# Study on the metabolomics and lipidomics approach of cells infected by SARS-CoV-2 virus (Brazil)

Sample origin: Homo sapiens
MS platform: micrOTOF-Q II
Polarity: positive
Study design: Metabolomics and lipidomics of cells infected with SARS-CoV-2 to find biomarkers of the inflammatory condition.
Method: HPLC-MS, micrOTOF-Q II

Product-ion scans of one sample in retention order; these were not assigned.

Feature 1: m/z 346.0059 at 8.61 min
{"mz_array": [302.0227,112.1019,111.0882,97.0745,113.1082,303.0307,98.0792,99.0827,115.9719,258.0183,344.2765,259.0567,315.8331,143.0792,247.9957,110.0916,327.2450,175.0894,285.1385,149.9810,311.1994,119.0829],
 "intensity_array": [100,66,43,38,36,33,31,28,24,22,22,17,15,15,15,15,14,13,13,13,12,12]}

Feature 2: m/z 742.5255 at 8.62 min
{"mz_array": [603.5362,601.5168,602.5186,604.5378,740.4812,742.5298,293.0986,124.9948,306.2844,599.5100,600.5007,682.4580,554.7290,601.6982,421.2520,119.0757,160.0625,733.8953,346.0145,605.5427,161.0702,266.2688],
 "intensity_array": [100,95,54,30,11,11,8,6,5,5,5,4,4,4,3,3,3,3,3,3,3,3]}

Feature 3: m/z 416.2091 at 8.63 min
{"mz_array": [103.0358,353.1804,399.1953,119.0813,294.0987,323.1561,297.1568,414.0460,315.1346,369.2976,93.0522,400.2576,382.1854,400.0222,377.0727,121.0051,267.1078,396.0219,243.0313,285.1400,259.0868,299.1781],
 "intensity_array": [100,80,53,52,50,50,49,48,34,34,33,31,27,27,27,24,24,22,20,20,19,19]}

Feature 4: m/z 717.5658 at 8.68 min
{"mz_array": [577.5145,575.5011,717.5721,576.4985,578.5199,184.0786,124.9965,715.4567,98.9810,281.1650,306.2758,618.9198,714.4696,309.1407,273.9904,612.2362,579.5358,414.0449,262.2972,541.4001,653.4515,91.0453],
 "intensity_array": [100,91,73,30,25,19,19,13,10,8,8,7,7,7,6,6,6,6,6,6,6,6]}

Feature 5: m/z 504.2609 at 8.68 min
{"mz_array": [103.0369,361.2832,365.2722,345.9905,106.0796,363.2991,362.2784,279.2217,326.0895,390.9647,414.9438,147.0666,306.2281,345.2095,430.2410,441.2482,112.0990,366.2580,367.9284,356.1266,382.1905,442.2587],
 "intensity_array": [100,88,51,44,30,25,25,24,24,24,23,23,23,22,21,20,19,19,18,18,18,17]}

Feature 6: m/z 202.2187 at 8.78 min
{"mz_array": [142.1663,100.1020,128.1416,102.9687,89.9521],
 "intensity_array": [100,23,20,6,2]}

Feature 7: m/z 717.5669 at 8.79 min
{"mz_array": [575.4975,577.5129,717.5604,576.4941,578.5226,184.0780,715.4856,714.4562,124.9939,579.5386,109.0928,308.2949,104.1081,282.2713,355.2130,574.5193,403.2366,122.0518,667.3682,703.5765,437.3375,103.0309],
 "intensity_array": [100,74,52,38,23,16,13,11,8,8,7,7,6,5,5,5,4,4,4,4,4,4]}

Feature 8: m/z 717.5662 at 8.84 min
{"mz_array": [575.5018,577.5126,578.5223,576.5007,715.4836,184.0790,579.4897,714.4683,300.2874,124.9933,463.3164,454.2854,306.2834,282.2727,684.9493,108.0972,265.2881,346.0236,415.2139,704.5571,575.0296,542.0396],
 "intensity_array": [100,69,40,30,11,10,10,7,7,7,6,5,5,5,4,4,4,4,4,4,4,3]}

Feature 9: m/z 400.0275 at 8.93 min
{"mz_array": [400.0334,296.0445,292.0414,373.0110,268.0537,382.0260,256.0068,258.0391,354.0259,189.0163,254.1634,328.0355,313.9928,345.9984,294.0520,345.0455,370.2544,329.0266,314.9939,287.0839,293.1455,302.0195],
 "intensity_array": [100,13,11,11,9,7,7,6,6,6,6,6,6,5,5,5,5,5,5,5,5,5]}

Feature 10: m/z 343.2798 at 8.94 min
{"mz_array": [302.0165,112.0980,97.0729,326.2983,325.2658,307.2396,264.2769,258.0311,341.2681,99.0861,303.9171,133.9791,111.1053,124.9803,130.9922,265.2878,297.0869,100.9458,91.0521,291.2441,300.0262,256.0295],
 "intensity_array": [100,54,43,27,27,26,23,21,21,20,20,19,18,18,17,16,16,15,14,14,14,11]}

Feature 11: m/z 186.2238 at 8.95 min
{"mz_array": [130.1550,115.0477,130.0712],
 "intensity_array": [100,11,3]}

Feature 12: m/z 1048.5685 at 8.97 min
{"mz_array": [529.0807,1030.5682,1048.5739,703.5690,530.0905,1031.5708,1032.5543,726.5654,704.5792,184.0728,531.1088,811.5922,520.5035,705.5580,758.5731,402.2593,542.4759,358.3029,685.5474,503.4906,831.5880,725.5237],
 "intensity_array": [100,60,43,39,30,27,15,15,14,13,10,9,8,8,7,6,6,6,6,6,6,5]}

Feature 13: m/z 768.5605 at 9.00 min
{"mz_array": [627.5393,628.5350,625.5168,626.5094,629.5303,766.5443,341.3190,105.0647,630.5730,98.9829,91.0512,627.1722,441.2266,331.2779,725.6553,184.0671,342.2969,97.0905,363.2784,625.7451,748.4554,750.4902],
 "intensity_array": [100,50,13,11,9,7,7,7,5,5,5,4,3,3,3,3,3,3,3,3,3,2]}

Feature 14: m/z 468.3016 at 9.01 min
{"mz_array": [468.3001,104.1055,105.0806,124.9975,450.2964,98.9830,451.3087,143.0882,414.2806,353.3319,392.2641,359.0677,323.9983,433.3027,286.1057,391.2411,258.1010,352.3242,407.1676,437.2336,425.1985,354.2690],
 "intensity_array": [100,32,18,16,12,9,7,6,6,6,6,6,6,5,5,5,4,4,4,4,4,4]}

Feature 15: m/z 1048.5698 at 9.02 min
{"mz_array": [529.0756,703.5670,1031.5663,1030.5636,1048.5699,530.0704,725.5340,1032.5955,726.5464,520.5369,704.5844,759.5740,184.0800,822.5323,502.4970,747.5349,531.0919,366.1247,529.3329,627.5187,497.3521,634.4125],
 "intensity_array": [100,35,34,32,29,17,17,11,10,10,10,9,8,7,6,6,6,6,6,6,6,5]}

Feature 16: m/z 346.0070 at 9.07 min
{"mz_array": [302.0226,97.0701,112.0979,258.0326,346.0108,95.0553,300.0720,99.0890,299.8936,114.9190,303.0194,156.0764,318.3128,128.9389,104.0656,186.9937,230.0008,344.2860,259.0191,98.9728,304.0239,341.9645],
 "intensity_array": [100,32,29,17,14,11,8,8,8,8,8,7,7,7,7,7,7,7,6,6,5,5]}

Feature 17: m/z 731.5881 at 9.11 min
{"mz_array": [731.5864,729.5900,124.9984,184.0740,104.1158,713.5949,98.9888,568.5084,669.4387,265.1593,712.9980,450.0113,111.0412,725.5546,512.8644,711.5721,727.4728,277.2110,328.9027,495.0476,682.4701,302.0144],
 "intensity_array": [100,59,21,20,10,4,3,3,3,3,2,2,2,2,2,2,2,2,2,2,2,2]}

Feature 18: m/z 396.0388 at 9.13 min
{"mz_array": [379.3050,380.3088,62.9205,146.1292,315.1448,280.8997,343.0623,319.3085,283.1404,305.2517,377.2285,317.0470,192.0566,269.1676,396.0447,361.2786,379.7988,268.8387,272.0466],
 "intensity_array": [100,26,21,18,15,12,12,11,10,9,9,8,8,8,8,6,6,4,4]}

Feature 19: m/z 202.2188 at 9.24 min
{"mz_array": [142.1580,100.1075,146.1509,131.1594,132.0750,88.0710,119.1036,143.1653,99.9470],
 "intensity_array": [100,76,16,14,14,10,9,7,2]}

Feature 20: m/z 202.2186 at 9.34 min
{"mz_array": [100.1090,142.1604,131.1491,146.1503,142.0878,96.0746],
 "intensity_array": [100,89,21,17,11,10]}

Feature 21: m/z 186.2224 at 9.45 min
{"mz_array": [130.1564,116.9753,128.1397,159.8497,130.0751,132.9980,146.9663],
 "intensity_array": [100,11,11,7,4,3,2]}

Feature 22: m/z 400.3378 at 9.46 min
{"mz_array": [341.2623,342.2720,283.2585,112.1017,103.0374,109.1159,277.2218,346.0305,343.2588,99.0344,339.1835,278.0181,358.1906,126.0236,310.1934,388.2715,301.1699,281.2110,105.0749,398.2054],
 "intensity_array": [100,21,10,8,7,6,6,6,6,6,6,6,6,6,6,6,5,5,5,5]}

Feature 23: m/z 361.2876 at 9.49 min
{"mz_array": [302.0237,346.0088,303.0287,111.0892,327.2677,112.1077,144.0005,98.9757,258.0398,300.1273,97.0754,264.2784,342.0056,344.0078,145.1168,359.1693,344.2445,326.9614,337.0630,342.7078,302.2145,326.2665],
 "intensity_array": [100,73,23,18,15,13,11,8,8,8,7,7,7,7,6,6,5,4,4,4,3,3]}

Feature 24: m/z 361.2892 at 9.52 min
{"mz_array": [302.0188,346.0154,327.2607,112.1006,300.0219,97.0725,100.0860,103.0239,176.0634,359.2313,105.0560,225.0646,344.0290,147.1469,122.0609,343.0042,171.0100,120.0984,319.2505,258.0463,305.1863,343.2607],
 "intensity_array": [100,41,39,21,17,16,15,15,15,15,14,14,13,13,12,12,11,10,10,8,8,8]}

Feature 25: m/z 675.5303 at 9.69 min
{"mz_array": [184.0677,125.0023,459.2640,104.1121,533.3942,347.0183,658.4928,656.4099,535.4459,121.1044,660.5704,105.0796,345.9985,149.1470,543.4940,481.2057,490.0183,421.2169,543.9442,552.3008,485.7690,509.3010],
 "intensity_array": [100,81,65,55,39,37,36,33,32,32,26,26,23,23,23,19,19,19,19,18,15,15]}

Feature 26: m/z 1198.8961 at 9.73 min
{"mz_array": [496.3404,1198.9032,497.3413,184.0732,703.5705,104.1055,704.5739,478.3261,498.3399,105.1071,685.5712,1195.7783,679.3979,698.4356,510.3453,705.5850,497.5138,680.4053,806.6404,686.5554,1194.7736,496.0793],
 "intensity_array": [100,100,35,22,21,15,13,11,5,4,4,4,3,3,2,2,2,2,2,2,2,2]}

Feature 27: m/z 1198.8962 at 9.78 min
{"mz_array": [496.3375,1198.9026,497.3432,703.5716,104.1047,704.5684,184.0732,478.3333,498.3487,706.5597,686.5608,479.3283,1195.7914,511.3562,679.3855,105.1062,124.9930,518.3084,185.0799,313.2549,674.4230,700.4545],
 "intensity_array": [100,84,28,22,21,14,13,6,4,4,3,3,3,3,2,2,2,2,2,2,2,2]}

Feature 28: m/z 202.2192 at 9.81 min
{"mz_array": [142.1617,100.1100,101.1118,143.1567,147.1519,98.0871,146.0834],
 "intensity_array": [100,51,18,15,11,9,4]}

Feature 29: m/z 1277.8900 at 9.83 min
{"mz_array": [496.3405,782.5701,1277.8982,784.5857,497.3373,104.1036,783.5679,785.5789,184.0753,478.3302,510.3528,498.3438,786.5923,518.3260,725.5404,1275.8717,781.5422,780.5683,479.3332],
 "intensity_array": [100,31,29,26,24,15,14,11,8,4,3,3,2,1,1,1,1,1,1]}

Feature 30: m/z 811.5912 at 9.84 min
{"mz_array": [811.5912,633.6503,124.9979,518.3070,618.4106,780.5027,449.3575,89.0545,768.5675,709.4469,306.2847,806.5784,614.6015,331.2547,520.9116,185.0745,522.3727,675.4319,340.0876,810.0246,746.8048,149.9308],
 "intensity_array": [100,20,18,14,14,13,12,12,11,11,11,11,10,10,8,8,7,6,6,6,4,4]}

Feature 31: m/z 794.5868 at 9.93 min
{"mz_array": [653.5580,654.5536,125.0023,652.5340,655.5420,656.5544,783.5610,109.0991,784.5919,544.3577,468.2880,782.5754,116.0541,265.1845,476.3335,184.0654,785.6153,428.3109,560.3171,697.5891,358.2921,513.5469],
 "intensity_array": [100,89,71,59,54,51,38,38,38,37,29,29,27,26,26,26,24,24,24,24,23,23]}

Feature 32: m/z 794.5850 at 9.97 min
{"mz_array": [653.5482,655.5498,654.5448,780.5649,124.9954,701.3847,652.5241,259.8623,312.2484,184.0716,695.0554,105.0863,201.7762,305.1042,264.2551,185.0872,782.5302,496.5178,552.9312,402.3439,521.4410,776.5422],
 "intensity_array": [100,92,41,38,34,29,29,27,25,24,23,19,18,18,18,17,17,16,16,16,16,15]}

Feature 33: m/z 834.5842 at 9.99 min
{"mz_array": [834.5806,575.4948,577.5355,125.0036,184.0714,576.5154,776.4390,564.3032,104.1014,482.3272,816.6245,780.5284,817.7127,496.3354,519.3207,544.3226,777.4872,819.4906,336.2306,752.1329,588.4890,748.4232],
 "intensity_array": [100,34,27,26,20,19,14,14,13,13,12,11,11,11,10,10,10,9,9,8,8,8]}

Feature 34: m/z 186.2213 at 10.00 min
{"mz_array": [130.1540,131.1623,127.8999],
 "intensity_array": [100,24,11]}

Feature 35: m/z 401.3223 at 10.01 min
{"mz_array": [295.2217,277.2144,278.2134,365.3087,98.0890,107.0801,300.2643,341.2514,296.2218,343.1803,119.0793,342.1913,91.0552,149.0172,298.9548,293.1947,260.1921,368.9581,381.9732,95.0806,253.1772,399.2719],
 "intensity_array": [100,36,35,28,22,18,14,13,12,12,12,11,11,11,10,8,8,8,7,7,6,6]}

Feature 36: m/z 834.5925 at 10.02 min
{"mz_array": [834.5864,575.4925,576.4942,124.9971,644.4462,485.2900,313.2646,104.1137,439.2811,695.5850,709.4968,340.2999,793.2730,520.5374,705.5738,544.3572,566.7640,420.4146,486.2325,832.9508,480.3965,610.6582],
 "intensity_array": [100,93,41,34,20,19,18,17,17,16,15,15,14,13,13,12,10,9,9,8,7,7]}

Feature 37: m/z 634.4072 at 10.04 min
{"mz_array": [634.4080,124.9983,617.4231,495.4099,494.4082,323.1662,104.0998,558.4297,556.4315,301.2579,632.4284,184.0701,293.0951,616.3885,618.4094,540.3973,519.3460,97.0626,291.2309,539.4176,107.0846,367.1940],
 "intensity_array": [100,11,10,5,5,5,4,4,4,3,3,3,3,3,3,3,3,3,3,3,3,3]}

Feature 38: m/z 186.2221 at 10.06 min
{"mz_array": [130.1620,128.1361,131.1553],
 "intensity_array": [100,37,12]}

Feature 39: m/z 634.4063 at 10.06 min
{"mz_array": [634.4033,124.9971,617.4272,493.3805,599.4684,618.4282,556.4535,104.1073,632.4390,491.2609,184.0717,496.3973,120.0407,429.2459,315.2891,403.2308,495.3575,421.2679,517.3059,494.4064,335.2599,523.4799],
 "intensity_array": [100,10,10,6,5,5,4,4,4,4,3,3,3,3,3,3,3,3,3,2,2,2]}

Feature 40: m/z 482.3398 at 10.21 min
{"mz_array": [341.3033,104.1041,342.3095,421.2808,324.1433,310.3037,124.9936,106.0657,480.3586,95.0839,131.1071,324.0031,364.9834,447.3301,184.0984,479.9467,98.9754,109.0968,117.0553,304.0523,399.2298,307.1049],
 "intensity_array": [100,71,30,8,8,8,5,4,4,4,3,3,3,3,3,3,2,2,2,2,2,2]}

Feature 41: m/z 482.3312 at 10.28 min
{"mz_array": [341.3047,342.2977,104.1083,421.2802,310.3124,429.3285,108.0907,124.9979,106.0642,324.1374,343.3307,98.9746,465.2972,314.2663,341.0561,430.9422,283.1675,105.1103,132.0750,447.3221,423.2719,276.3474],
 "intensity_array": [100,25,24,7,5,5,4,4,4,3,3,3,3,2,2,2,2,2,2,2,2,2]}

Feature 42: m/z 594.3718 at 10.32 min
{"mz_array": [594.3748,125.0029,105.0676,478.3286,454.3159,366.3061,86.1034,337.2601,496.3416,444.3752,98.9808,296.8914,310.3067,592.3025,256.1406,359.0091,374.2224,453.4035,291.1122,591.4589,355.1599,275.0551],
 "intensity_array": [100,14,5,3,3,3,3,3,3,3,2,2,2,2,2,2,2,2,2,2,2,2]}

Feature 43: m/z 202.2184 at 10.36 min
{"mz_array": [142.1660,100.1081,143.1611,202.2193,128.1367,117.0738,147.8934,186.1674,124.9425,101.0199,141.9862,102.0841],
 "intensity_array": [100,95,31,30,9,8,5,4,3,2,2,2]}

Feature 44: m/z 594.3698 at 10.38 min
{"mz_array": [594.3710,103.0420,576.2795,393.9826,117.0951,390.8413,533.4013,546.2704,387.2730,592.4075,399.4715,510.4125,86.0958,341.1763,346.0323,575.2701,409.2169,283.2485,578.2939,411.2151,453.3418,535.2366],
 "intensity_array": [100,5,5,4,4,4,4,4,4,4,3,3,3,3,3,3,3,3,3,2,2,2]}

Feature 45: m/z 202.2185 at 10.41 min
{"mz_array": [142.1570,100.1074,143.1561,128.0555,142.0854,96.9231,184.1936,101.0947,171.9196,147.9550],
 "intensity_array": [100,72,18,8,5,3,3,1,1,1]}

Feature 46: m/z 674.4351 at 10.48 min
{"mz_array": [674.4348,124.9974,184.0815,104.1033,535.0337,98.9832,587.2567,133.0795,655.4848,621.2626,119.0758,615.3047,661.3143,478.3223,535.4332,433.5204,575.3945,534.4237,551.3570,659.4272,671.4344,98.0575],
 "intensity_array": [100,10,7,5,2,2,2,2,2,2,2,2,2,2,2,1,1,1,1,1,1,1]}

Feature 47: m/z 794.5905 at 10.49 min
{"mz_array": [794.5967,653.5471,782.5658,184.0824,264.2570,124.9993,654.5396,699.5370,698.5386,655.5376,98.9839,784.5672,341.2809,333.8921,376.2151,763.4531,635.4166,746.4413,781.5910,185.0749,609.3110,421.3052],
 "intensity_array": [100,9,8,8,7,7,6,5,5,4,4,4,3,3,3,3,3,3,3,3,3,3]}

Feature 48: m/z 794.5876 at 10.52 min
{"mz_array": [124.9966,653.5411,784.5510,785.5789,654.5547,782.5814,104.1017,740.0909,780.5560,737.4912,184.0791,185.0670,655.5831,778.4865,698.5333,611.5275,783.6006,112.0714,736.4327,748.5368,437.4481,500.2695],
 "intensity_array": [100,71,61,53,49,44,41,36,35,34,32,32,32,32,31,29,27,27,27,27,26,26]}

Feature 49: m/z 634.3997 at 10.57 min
{"mz_array": [634.4036,124.9982,104.1048,495.4359,98.9789,491.3692,86.0925,493.3832,339.2949,619.3810,103.0436,621.6191,620.3779,321.3499,353.9992,550.3085,458.3657,408.2699,613.3406,396.1544,308.2862,313.2691],
 "intensity_array": [100,16,4,3,2,2,2,2,2,2,2,2,2,2,2,2,2,1,1,1,1,1]}

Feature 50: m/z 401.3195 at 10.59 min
{"mz_array": [277.2149,365.3033,295.2325,399.3155,299.1559,107.0766,108.0893,297.2418,372.2376,101.0611,328.1898,253.2929,278.2129,100.1130,273.2071,293.2987,366.3213,313.2981,96.0813,129.0116,311.2979,231.0822],
 "intensity_array": [100,81,70,37,32,29,27,26,24,23,20,19,19,18,17,16,16,15,14,14,14,12]}

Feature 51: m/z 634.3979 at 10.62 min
{"mz_array": [634.3998,124.9943,184.0760,98.9847,104.1085,599.4749,493.3689,632.3859,455.2455,603.5138,86.0923,393.9515,505.5347,71.0593,491.3556,541.1963,614.3798,620.2953,283.2788,295.2319,515.2888,586.2955],
 "intensity_array": [100,5,3,3,3,2,2,2,2,2,1,1,1,1,1,1,1,1,1,1,1,1]}

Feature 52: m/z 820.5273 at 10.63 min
{"mz_array": [804.5457,762.4247,805.5551,784.7393,763.4513,104.0997,105.0637,385.2178,549.3525,639.5011,419.2483,300.0623,163.9687,509.3567,627.6771,796.6807,802.0717,423.3057,752.5714,784.5726,323.9332,600.5600],
 "intensity_array": [100,79,71,54,52,49,48,45,44,44,43,41,37,37,37,37,35,33,32,31,27,27]}

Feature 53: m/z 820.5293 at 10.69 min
{"mz_array": [820.5170,184.0739,804.5475,762.4359,105.0651,761.4335,763.4928,639.4784,724.5579,761.6067,405.2553,749.8181,669.4405,125.0214,805.5815,733.5182,771.6927,807.6793,818.1389,650.4088,817.5234,816.4136],
 "intensity_array": [100,18,18,14,12,12,11,9,9,9,8,8,8,7,7,7,7,6,6,6,6,6]}

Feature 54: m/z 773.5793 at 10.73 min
{"mz_array": [773.5864,756.5540,757.5603,385.2851,124.9966,755.8892,417.2954,747.5328,757.7670,184.1478,728.4601,623.5151,184.0687,361.2596,577.2547,374.2959,329.1838,387.2812,534.4432,740.5005,310.3164,511.3529],
 "intensity_array": [100,18,15,12,8,8,6,6,6,5,5,5,5,5,5,4,4,4,4,4,4,4]}

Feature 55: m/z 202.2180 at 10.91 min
{"mz_array": [142.1567,100.1095,146.1500,143.1628,147.1555,101.1150,90.0850,139.0351,100.0420,101.0473,146.0200,98.0915,100.9909],
 "intensity_array": [100,50,14,8,5,4,4,3,2,2,1,1,1]}

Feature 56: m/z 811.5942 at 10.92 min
{"mz_array": [811.6031,124.9910,756.5633,782.5864,757.5505,399.2466,98.9776,331.2543,497.2164,802.5527,185.1981,807.9841,807.5848,778.5259,794.4926,349.1983,135.1042,381.1894,795.6924,402.2482,423.3024,632.6094],
 "intensity_array": [100,12,9,9,7,5,4,4,4,4,4,4,4,4,4,3,3,3,3,3,3,3]}

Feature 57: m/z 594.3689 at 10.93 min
{"mz_array": [594.3773,124.9978,592.3548,576.2879,591.3876,101.0164,530.2726,317.0535,519.2102,321.1735,533.2808,368.2004,453.3687,312.2869,517.3661,399.2835,496.3196,322.8451,502.2674,528.8070,481.2347,550.3711],
 "intensity_array": [100,15,6,5,5,4,4,4,4,4,3,3,3,3,3,3,3,3,3,3,2,2]}

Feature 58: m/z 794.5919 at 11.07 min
{"mz_array": [794.6003,184.0747,653.5399,104.1013,125.0055,440.6795,654.5617,98.9852,790.2231,784.5679,613.4656,782.6060,759.3330,139.1175,511.3698,783.6099,133.0923,623.4712,434.3053,589.5324,736.5570,791.7175],
 "intensity_array": [100,12,7,6,4,3,3,2,2,2,2,2,2,2,2,2,2,2,2,2,2,2]}

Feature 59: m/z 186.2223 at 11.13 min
{"mz_array": [130.1590,131.1610,101.0901],
 "intensity_array": [100,50,15]}

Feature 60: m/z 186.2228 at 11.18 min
{"mz_array": [130.1538,186.2221,128.1389,114.0054],
 "intensity_array": [100,13,11,2]}

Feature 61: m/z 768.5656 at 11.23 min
{"mz_array": [627.5334,628.5348,624.4962,625.5146,124.9991,766.5599,629.5374,765.5151,184.0751,623.5087,754.5223,626.5130,628.7978,104.1009,341.3077,361.2613,724.4191,119.0836,331.2686,363.2791,627.9626,656.5645],
 "intensity_array": [100,55,20,14,13,11,9,8,5,4,4,4,4,4,3,3,3,3,3,2,2,2]}

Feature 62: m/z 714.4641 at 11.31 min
{"mz_array": [714.4670,124.9991,184.0818,577.5458,712.4860,573.4658,699.4438,578.5140,639.7337,529.3931,104.0880,575.5112,185.0738,631.4111,489.3627,447.2533,647.3849,146.9900,503.3004,109.0954,574.3691,679.4301],
 "intensity_array": [100,10,7,2,2,2,2,2,1,1,1,1,1,1,1,1,1,1,1,1,1,1]}

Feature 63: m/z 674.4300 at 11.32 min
{"mz_array": [674.4364,125.0043,659.4263,98.9815,184.0888,460.3071,327.1939,104.1083,631.4199,436.2975,109.0966,326.1790,121.0649,459.2587,658.4813,618.3808,379.3802,332.3065,535.4175,415.2490,473.3510,438.3112],
 "intensity_array": [100,6,5,4,3,2,2,2,2,1,1,1,1,1,1,1,1,1,1,1,1,1]}
